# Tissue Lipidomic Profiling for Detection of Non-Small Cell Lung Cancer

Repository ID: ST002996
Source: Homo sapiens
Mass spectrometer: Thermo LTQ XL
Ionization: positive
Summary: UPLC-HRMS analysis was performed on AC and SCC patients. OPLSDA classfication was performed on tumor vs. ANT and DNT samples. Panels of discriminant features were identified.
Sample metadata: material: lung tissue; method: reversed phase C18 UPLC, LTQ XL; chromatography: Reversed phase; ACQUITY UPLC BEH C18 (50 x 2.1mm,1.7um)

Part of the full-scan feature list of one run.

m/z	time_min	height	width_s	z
189.3915	6.48	2.4e4	18	-
756.5857	6.52	2.2e5	13	1
756.5208	6.52	1.6e5	13	1
756.6239	6.52	7.6e4	16	1
1486.0831	6.52	6.9e4	11	1
756.4782	6.52	6.5e4	13	1
197.1551	6.52	5.3e4	20	-
836.5423	6.52	4.9e4	13	1
756.6458	6.52	4.8e4	16	-
756.6619	6.52	3.3e4	18	-
822.5261	6.52	3.1e4	11	-
745.5781	6.52	3.1e4	20	-
744.5216	6.52	2.9e4	16	-
1496.0663	6.52	2.7e4	9	-
199.0908	6.55	4.3e4	13	-
730.5703	6.55	3.3e4	9	-
808.6580	6.55	3.2e4	20	-
730.5046	6.55	2.8e4	9	-
806.5991	6.59	2.0e5	20	1
806.6235	6.59	9.6e4	11	1
806.6359	6.59	7.6e4	13	-
806.5020	6.59	7.5e4	13	1
714.5062	6.59	6.8e4	36	-
806.6645	6.59	5.1e4	18	-
806.3942	6.59	3.2e4	11	-
808.6458	6.59	3.0e4	13	-
201.8956	6.59	2.8e4	13	-
806.4064	6.59	2.8e4	11	3
806.3430	6.59	2.5e4	13	-
828.5486	6.63	1.2e5	13	1
790.5393	6.63	1.1e5	13	-
807.5380	6.63	9.5e4	16	1
201.6450	6.63	5.7e4	13	2
820.5821	6.63	3.7e4	29	1
810.5699	6.63	3.4e4	16	-
807.6177	6.67	7.1e4	16	1
806.4345	6.67	2.7e4	16	-
782.5369	6.67	2.5e4	13	-
722.5106	6.70	2.7e4	11	1
726.5064	6.70	2.6e4	11	-
